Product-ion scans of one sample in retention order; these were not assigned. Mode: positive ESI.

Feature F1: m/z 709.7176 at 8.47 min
33-100%: 604.598, 709.715. 8-33%: 88.113, 236.235, 586.590, 622.610. 0-8%: 59.062, 254.247, 264.267, 574.586, 610.618, 664.444, 674.588, 692.478.

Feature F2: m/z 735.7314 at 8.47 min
33-100%: 630.614, 735.732. 8-33%: 88.112, 618.613, 636.630, 648.618. 0-8%: 59.063, 184.074, 262.248, 264.265, 282.274, 612.622, 718.534, 718.710.

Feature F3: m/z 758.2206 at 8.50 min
33-100%: 758.217. 8-33%: 281.052, 429.087, 503.106. 0-8%: 147.067, 207.032, 221.082, 266.999, 295.097, 326.965, 341.015, 355.069, 415.039, 474.995.

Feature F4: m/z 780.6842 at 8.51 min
33-100%: 780.682. 8-33%: 100.112. 0-8%: 184.072, 223.044, 369.344, 475.327, 597.486, 720.595, 721.474, 745.622, 763.616, 778.043.

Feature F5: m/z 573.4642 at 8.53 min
33-100%: 573.462. 8-33%: 59.061. 0-8%: 143.147.

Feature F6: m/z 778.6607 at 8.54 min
33-100%: 743.619, 778.657. 8-33%: 221.046, 473.328. 0-8%: 100.113, 193.014, 237.042, 461.287, 489.328, 579.532, 725.608, 731.587, 760.643, 761.627.

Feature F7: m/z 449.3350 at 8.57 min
33-100%: 59.064, 449.333. 0-8%: 84.083, 348.148, 349.206, 386.350.

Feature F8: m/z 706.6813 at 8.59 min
33-100%: 706.680. 8-33%: 59.064, 385.347, 689.572. 0-8%: 184.073, 333.280, 339.291, 377.239, 409.327, 547.470, 606.618, 607.617, 629.540, 671.564.

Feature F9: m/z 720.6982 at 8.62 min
33-100%: 579.533, 720.700. 8-33%: 59.062, 369.351, 619.624, 703.568. 0-8%: 100.113, 184.072, 317.212, 335.220, 605.528, 605.552, 621.632, 633.616.

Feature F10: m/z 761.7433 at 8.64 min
33-100%: 184.073, 644.631. 8-33%: 185.076, 264.267, 626.626, 662.643, 744.562, 761.752. 0-8%: 59.062, 308.297, 310.311, 337.277, 703.561, 759.154.

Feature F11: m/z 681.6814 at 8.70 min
33-100%: 369.349, 370.356, 371.361, 664.456. 8-33%: 294.212, 496.261, 552.312, 608.397, 618.627, 636.620, 646.563, 646.599, 663.635, 681.671.

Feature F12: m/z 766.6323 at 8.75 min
33-100%: 88.113. 8-33%: 88.077, 184.074, 581.542, 625.505, 684.625, 707.517. 0-8%: 308.296, 387.281, 577.506, 579.526, 580.526, 649.618, 707.489.

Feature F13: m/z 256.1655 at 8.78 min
33-100%: 113.951, 127.086, 154.976, 163.073, 239.145. 8-33%: 85.043, 105.032, 133.086, 196.016, 214.152, 256.165. 0-8%: 59.055, 84.082, 89.067.

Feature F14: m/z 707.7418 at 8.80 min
33-100%: 608.633, 707.736. 8-33%: 88.113, 268.298, 590.618, 620.642, 644.630, 690.713. 0-8%: 59.063, 184.074, 592.576, 602.621, 630.544, 672.593.

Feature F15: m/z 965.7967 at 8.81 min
33-100%: 965.791. 8-33%: 184.072. 0-8%: 683.548, 685.572, 861.575, 878.694, 878.748, 880.689, 893.614, 905.511, 905.699, 906.742, 907.727.

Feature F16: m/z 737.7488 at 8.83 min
33-100%: 88.114, 632.630, 737.746. 8-33%: 264.268, 650.641. 0-8%: 282.278, 602.621, 614.625, 638.640, 702.576.

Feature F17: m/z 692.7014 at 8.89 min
33-100%: 692.702. 8-33%: 59.064. 0-8%: 264.268, 339.290, 369.348, 393.341, 577.514, 593.598, 632.629, 634.649, 657.563, 657.581, 674.639, 675.671.

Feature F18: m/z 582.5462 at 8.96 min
33-100%: 309.278. 8-33%: 281.246, 337.309. 0-8%: 537.538, 565.521.

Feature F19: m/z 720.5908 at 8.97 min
33-100%: 369.351, 579.535, 720.585. 8-33%: 317.209, 685.603, 703.554. 0-8%: 184.071, 313.145, 335.220, 423.380, 605.547, 685.553, 703.588, 703.724.

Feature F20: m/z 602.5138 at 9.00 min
33-100%: 88.114. 0-8%: 88.075, 88.081, 269.237, 272.934.

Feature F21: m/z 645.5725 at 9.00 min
33-100%: 369.352, 645.569. 8-33%: 367.337. 0-8%: 135.116, 147.118, 161.131, 183.218, 203.181, 229.194, 243.213, 277.214, 281.190, 287.268, 463.397.

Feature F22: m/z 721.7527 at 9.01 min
33-100%: 622.648, 721.749. 8-33%: 59.064, 88.112, 282.319, 370.350, 580.537, 604.633, 616.632, 634.650, 686.619, 704.721. 0-8%: 184.070, 397.278.

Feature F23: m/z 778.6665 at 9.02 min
33-100%: 743.619, 778.661. 8-33%: 221.048, 473.328. 0-8%: 100.112, 193.016, 209.011, 237.042, 461.297, 491.342, 679.672, 725.615, 731.586, 761.628.

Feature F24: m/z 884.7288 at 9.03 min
33-100%: 884.724. 8-33%: 867.705. 0-8%: 184.073, 573.493, 575.496, 585.440, 587.463, 589.481, 599.508, 611.463, 613.479, 783.573, 824.521, 849.706.

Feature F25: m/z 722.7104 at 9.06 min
33-100%: 722.712. 8-33%: 59.063, 623.652. 0-8%: 264.269, 268.301, 269.304, 369.352, 521.457, 581.547, 605.639, 607.564, 622.647, 646.648, 664.656.

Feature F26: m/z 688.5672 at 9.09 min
33-100%: 688.571. 8-33%: 369.351. 0-8%: 133.085, 301.215, 303.237, 319.228, 320.228, 370.352, 384.337, 503.305, 653.581, 670.654, 671.561, 671.597.

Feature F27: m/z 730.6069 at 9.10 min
33-100%: 369.351, 730.602. 8-33%: 695.569. 0-8%: 147.120, 161.129, 184.072, 189.160, 243.207, 327.232, 367.323, 367.342, 695.461, 695.606, 712.604.

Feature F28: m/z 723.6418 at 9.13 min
33-100%: 723.635. 8-33%: 59.063, 608.567. 0-8%: 369.347, 370.356, 522.459, 564.507, 580.536, 582.542, 607.386, 660.671, 663.452, 688.641, 706.508.

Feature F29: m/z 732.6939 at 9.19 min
33-100%: 732.698. 8-33%: 74.099, 88.114, 184.074. 0-8%: 75.100, 337.250, 369.351, 641.633, 696.590, 696.604, 697.599, 697.635, 715.580, 715.693.

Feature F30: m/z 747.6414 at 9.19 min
33-100%: 88.077, 88.114, 184.072, 679.620, 681.614, 687.603, 687.630, 747.647. 8-33%: 69.048, 89.079, 369.358, 640.634, 648.661, 681.633.

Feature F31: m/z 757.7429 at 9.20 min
33-100%: 100.113, 757.741. 0-8%: 55.057, 83.087, 337.239, 338.246, 697.583.

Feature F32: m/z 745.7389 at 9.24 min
33-100%: 88.077, 88.113. 0-8%: 59.063, 70.063, 184.075, 311.315, 663.555, 679.619, 680.619, 685.624, 687.554, 687.588.

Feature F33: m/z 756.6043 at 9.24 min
33-100%: 756.604. 8-33%: 337.242, 696.581. 0-8%: 100.113, 184.073, 355.245, 369.345, 397.295, 416.307, 697.476, 754.173.

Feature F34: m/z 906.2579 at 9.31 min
33-100%: 906.253. 8-33%: 355.067, 429.088. 0-8%: 207.030, 221.084, 266.996, 281.050, 295.105, 341.016, 400.990, 503.108, 563.078, 651.146, 889.226.

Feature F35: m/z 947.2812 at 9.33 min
33-100%: 947.281. 0-8%: 59.063, 100.112, 805.599.

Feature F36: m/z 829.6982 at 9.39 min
33-100%: 829.702. 0-8%: 59.063, 184.072, 430.377, 573.387, 599.481, 646.485, 687.551, 712.611, 712.635, 742.574, 770.498, 811.701, 812.635.

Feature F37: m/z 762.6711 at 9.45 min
33-100%: 762.664. 8-33%: 184.073, 365.319, 369.351, 577.515. 0-8%: 100.112, 185.076, 463.378, 489.394, 495.445, 549.484, 551.500, 663.459, 680.623.

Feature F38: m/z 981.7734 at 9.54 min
33-100%: 964.727, 981.773. 0-8%: 281.050, 291.232, 292.232, 341.017, 355.069, 429.082, 430.085, 503.108, 504.108, 656.494, 896.693, 921.655.

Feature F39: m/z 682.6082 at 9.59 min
33-100%: 369.351. 8-33%: 297.243, 665.579, 682.606. 0-8%: 147.116, 161.133, 259.241, 279.235, 367.342, 647.640, 665.430, 665.458, 665.480.

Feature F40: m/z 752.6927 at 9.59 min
33-100%: 88.114, 453.396, 479.405, 481.425, 493.423, 507.436, 535.482, 563.508, 577.518. 8-33%: 361.275, 467.410, 535.458, 537.478, 549.489.

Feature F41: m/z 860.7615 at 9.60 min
33-100%: 549.487. 8-33%: 575.502, 843.702. 0-8%: 88.113, 547.470, 573.489, 587.464, 601.517, 603.533.

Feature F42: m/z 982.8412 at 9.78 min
33-100%: 900.707. 8-33%: 897.693. 0-8%: 88.113, 899.694, 923.701, 924.667, 924.691, 924.719, 965.708, 965.737.

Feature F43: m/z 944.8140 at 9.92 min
33-100%: 623.503, 625.519. 8-33%: 337.274, 339.290, 599.502, 645.487, 647.502, 927.742. 0-8%: 203.179, 269.227, 287.237, 597.488, 621.489, 649.516.

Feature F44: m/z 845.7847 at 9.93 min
33-100%: 546.459, 547.472, 548.474, 549.487, 550.490, 571.471, 572.475, 573.487, 574.490, 599.502, 600.506, 828.715. 8-33%: 545.457, 576.505.

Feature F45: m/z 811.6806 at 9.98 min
33-100%: 184.072. 8-33%: 185.075. 0-8%: 125.000, 752.601.

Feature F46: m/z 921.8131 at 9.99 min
33-100%: 599.502, 600.505, 601.518, 602.521, 622.490, 624.505, 626.521, 904.745. 8-33%: 574.489, 575.502, 576.505, 621.486, 623.502, 625.518.

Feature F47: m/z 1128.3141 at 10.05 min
33-100%: 1128.310. 8-33%: 355.069, 429.086. 0-8%: 207.034, 221.085, 281.049, 295.101, 341.017, 369.120, 415.034, 503.103, 577.124, 1111.253, 1111.297.

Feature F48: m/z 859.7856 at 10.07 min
33-100%: 560.473, 561.486, 562.490, 563.502, 564.505, 600.506, 601.519, 602.521, 842.729. 8-33%: 559.470, 574.491, 586.489, 588.504, 599.501.

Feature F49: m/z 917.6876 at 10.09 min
33-100%: 88.113, 917.684. 8-33%: 88.077, 89.116, 602.523, 604.536. 0-8%: 601.520, 603.536, 851.706, 914.882.

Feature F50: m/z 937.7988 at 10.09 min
33-100%: 937.792. 8-33%: 852.709. 0-8%: 59.063, 919.835.

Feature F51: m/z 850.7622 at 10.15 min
33-100%: 850.766. 8-33%: 552.498, 553.503, 575.492, 576.497, 577.501. 0-8%: 549.478, 550.494, 551.488, 578.514, 579.513, 604.531, 799.630, 815.659.

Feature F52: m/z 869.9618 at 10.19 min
33-100%: 550.479, 574.450, 574.485, 597.487, 598.586, 782.533, 782.587, 852.696. 8-33%: 265.273, 588.595.

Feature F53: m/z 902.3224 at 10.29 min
33-100%: 597.860, 902.320. 8-33%: 579.522, 613.887. 0-8%: 578.520, 580.525, 596.853, 598.864, 601.506, 602.508, 612.886, 627.524, 628.519, 884.765.

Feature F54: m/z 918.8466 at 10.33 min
33-100%: 613.888, 918.834. 8-33%: 88.113, 614.892. 0-8%: 88.076, 612.883.

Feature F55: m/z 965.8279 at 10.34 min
33-100%: 880.744, 965.819. 0-8%: 59.064, 864.774, 880.799, 883.753, 905.750, 921.737, 947.902, 948.769.

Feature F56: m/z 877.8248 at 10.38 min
33-100%: 576.505, 577.509, 578.515, 579.524, 580.527, 602.521, 603.524, 604.527. 8-33%: 575.501, 601.514, 605.538, 860.768. 0-8%: 606.541, 842.760.

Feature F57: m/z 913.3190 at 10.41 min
33-100%: 913.319. 8-33%: 608.860, 609.864, 610.869, 611.878, 612.878. 0-8%: 264.267, 591.532, 607.853, 613.889, 614.623, 625.522, 894.857, 905.748.

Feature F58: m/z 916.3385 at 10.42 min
33-100%: 611.876, 612.883, 916.334. 8-33%: 613.888. 0-8%: 610.866, 614.893.

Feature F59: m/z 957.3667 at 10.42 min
33-100%: 957.362. 8-33%: 74.098, 100.113. 0-8%: 59.063, 83.084, 88.077, 88.113, 101.113, 674.506, 954.825.

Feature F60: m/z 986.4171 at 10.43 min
33-100%: 986.411. 8-33%: 88.114. 0-8%: 88.079, 100.110, 102.128, 103.085, 103.132, 116.145, 983.215.

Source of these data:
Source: Homo sapiens
Treatment: peak exercise
Material: plasma
Clinical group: scleroderma, low risk of PAH
Method: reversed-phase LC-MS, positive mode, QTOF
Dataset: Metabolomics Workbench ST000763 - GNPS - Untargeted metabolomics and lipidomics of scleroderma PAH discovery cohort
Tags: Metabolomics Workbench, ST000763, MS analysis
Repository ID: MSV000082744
